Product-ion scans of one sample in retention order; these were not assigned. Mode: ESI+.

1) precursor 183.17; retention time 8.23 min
Big peaks (above 25% of base peak) | 114.08	119.09	132.11	142.12	155.14	173.54
Mid-size peaks (5-25%) | 59.99	73.01	183.17	183.37

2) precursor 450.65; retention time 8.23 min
Big peaks (above 25% of base peak) | 320.47	364.50	450.65
Mid-size peaks (5-25%) | 173.54	321.48	365.51	405.58	433.61	450.71	450.77

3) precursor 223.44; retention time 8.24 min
Big peaks (above 25% of base peak) | 114.08	132.11	160.13	223.44
Mid-size peaks (5-25%) | 93.16	142.10	155.14	165.22	173.54	183.17

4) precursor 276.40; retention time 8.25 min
Big peaks (above 25% of base peak) | 206.25	276.40	276.47	276.51
Mid-size peaks (5-25%) | 69.14	121.22	178.23	179.21	220.28	258.37

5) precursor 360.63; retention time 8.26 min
Big peaks (above 25% of base peak) | 160.29	173.29	187.32	360.61	360.63
Mid-size peaks (5-25%) | 109.21	142.26	155.26	228.39	246.41

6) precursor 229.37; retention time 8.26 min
Big peaks (above 25% of base peak) | 81.15	123.24	147.26	165.29	175.29	229.37
Mid-size peaks (5-25%) | 67.12	91.14	121.22	211.34

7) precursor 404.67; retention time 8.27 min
Big peaks (above 25% of base peak) | 136.20	404.67
Mid-size peaks (5-25%) | 173.54
Small peaks (below 5%) | 137.20	149.24	173.55	251.45	363.54	386.65	396.28

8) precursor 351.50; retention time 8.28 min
Big peaks (above 25% of base peak) | 162.22	190.24	207.28	208.27	222.30	319.45	351.56	351.61
Mid-size peaks (5-25%) | 173.54	351.53

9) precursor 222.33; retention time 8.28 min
Big peaks (above 25% of base peak) | 58.12	119.17	222.33	222.41
Mid-size peaks (5-25%) | 91.14	112.08	135.18	163.20	178.30	222.37

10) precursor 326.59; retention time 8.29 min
Big peaks (above 25% of base peak) | 100.21	268.49	326.59
Mid-size peaks (5-25%) | 154.28	186.33	326.53
Small peaks (below 5%) | 109.21	173.55	236.43	249.43

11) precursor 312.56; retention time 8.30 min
Big peaks (above 25% of base peak) | 142.30	312.56
Mid-size peaks (5-25%) | 130.22	173.54	312.51	312.54
Small peaks (below 5%) | 69.14	83.17	107.19	125.22

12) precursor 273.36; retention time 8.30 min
Big peaks (above 25% of base peak) | 175.19	187.20	215.26
Mid-size peaks (5-25%) | 57.09	107.16	115.17	117.19
Small peaks (below 5%) | 99.08	205.23	273.44

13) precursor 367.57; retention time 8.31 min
Big peaks (above 25% of base peak) | 327.40	367.57
Mid-size peaks (5-25%) | 90.67	95.14	119.20	173.54	173.55	199.60	367.63	367.66

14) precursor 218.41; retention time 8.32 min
Big peaks (above 25% of base peak) | 177.15	218.41
Mid-size peaks (5-25%) | 55.99	97.06	115.09	149.27	173.54	218.43
Small peaks (below 5%) | 133.11	173.54

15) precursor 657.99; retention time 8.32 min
Big peaks (above 25% of base peak) | 153.19	403.63	477.74	495.77	496.78
Mid-size peaks (5-25%) | 146.85	155.26	173.54	325.56	478.75

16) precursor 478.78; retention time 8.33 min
Big peaks (above 25% of base peak) | 136.20	478.78
Mid-size peaks (5-25%) | 173.54	178.34
Small peaks (below 5%) | 172.37	178.52	271.36	330.05	386.64	478.72

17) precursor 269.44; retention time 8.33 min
Big peaks (above 25% of base peak) | 101.16	108.20	123.24	129.18	173.55	174.31	198.33	216.36	234.39	252.42

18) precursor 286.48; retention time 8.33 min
Big peaks (above 25% of base peak) | 107.19	109.21	116.22	197.33	233.38	250.43	251.41	268.46	269.44	286.50

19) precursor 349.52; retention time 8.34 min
Big peaks (above 25% of base peak) | 173.54	257.38	285.41	317.46	349.55
Mid-size peaks (5-25%) | 243.35	286.41	318.47	349.51	349.60

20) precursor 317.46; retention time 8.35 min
Big peaks (above 25% of base peak) | 99.14	203.31	257.38	285.41	317.54
Mid-size peaks (5-25%) | 167.27	221.34	229.36	243.35	257.35

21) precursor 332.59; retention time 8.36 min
Big peaks (above 25% of base peak) | 149.21	314.56	332.59
Mid-size peaks (5-25%) | 95.18	173.54	315.56	332.55
Small peaks (below 5%) | 109.21	291.45	292.41

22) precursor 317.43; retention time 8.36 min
Big peaks (above 25% of base peak) | 99.14	167.27	203.31	221.34	257.38	285.41	317.54
Mid-size peaks (5-25%) | 175.29	243.35	257.35

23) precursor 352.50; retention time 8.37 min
Big peaks (above 25% of base peak) | 99.14	203.31	221.34	239.36	257.35	317.43
Mid-size peaks (5-25%) | 167.27	175.29	352.55	352.63

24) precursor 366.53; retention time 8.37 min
Big peaks (above 25% of base peak) | 70.13	366.58	366.66
Mid-size peaks (5-25%) | 99.14	173.54	173.55	212.33	366.53	366.56	366.62

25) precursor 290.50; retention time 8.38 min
Big peaks (above 25% of base peak) | 290.50
Mid-size peaks (5-25%) | 173.54	173.55	232.31	250.39	272.47	290.54
Small peaks (below 5%) | 173.53	181.27	290.46

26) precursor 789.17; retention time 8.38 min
Big peaks (above 25% of base peak) | 227.35	245.38	259.41	429.67	430.68
Mid-size peaks (5-25%) | 125.22	173.54	173.55	189.30	203.33

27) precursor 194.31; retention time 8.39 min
Big peaks (above 25% of base peak) | 135.18	194.31
Mid-size peaks (5-25%) | 58.12	107.16	112.08	112.10	149.21	153.15	173.54	173.55

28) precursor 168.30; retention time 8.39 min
Big peaks (above 25% of base peak) | 168.31
Mid-size peaks (5-25%) | 81.15	111.18	112.19
Small peaks (below 5%) | 67.12	69.14	84.16	108.19	110.17	150.28

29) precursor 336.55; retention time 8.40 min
Big peaks (above 25% of base peak) | 145.19	192.36	336.55	336.59
Mid-size peaks (5-25%) | 85.11	89.15	151.25	173.54	295.36	318.56

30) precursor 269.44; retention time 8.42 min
Big peaks (above 25% of base peak) | 101.16	107.19	133.23	173.30	173.54	197.33	215.36	233.38	251.41
Mid-size peaks (5-25%) | 111.19

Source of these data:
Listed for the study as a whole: Synechococcus, environmental samples
Instrument: Orbitrap ID-X
Method: Orbitrap ID-X, positive mode, MS2
Extract: PPL solid-phase extraction
Material: algal extract
Project: DOM Interlab-LCMS 2021 - lab13
Tags: DOM, Interlab study
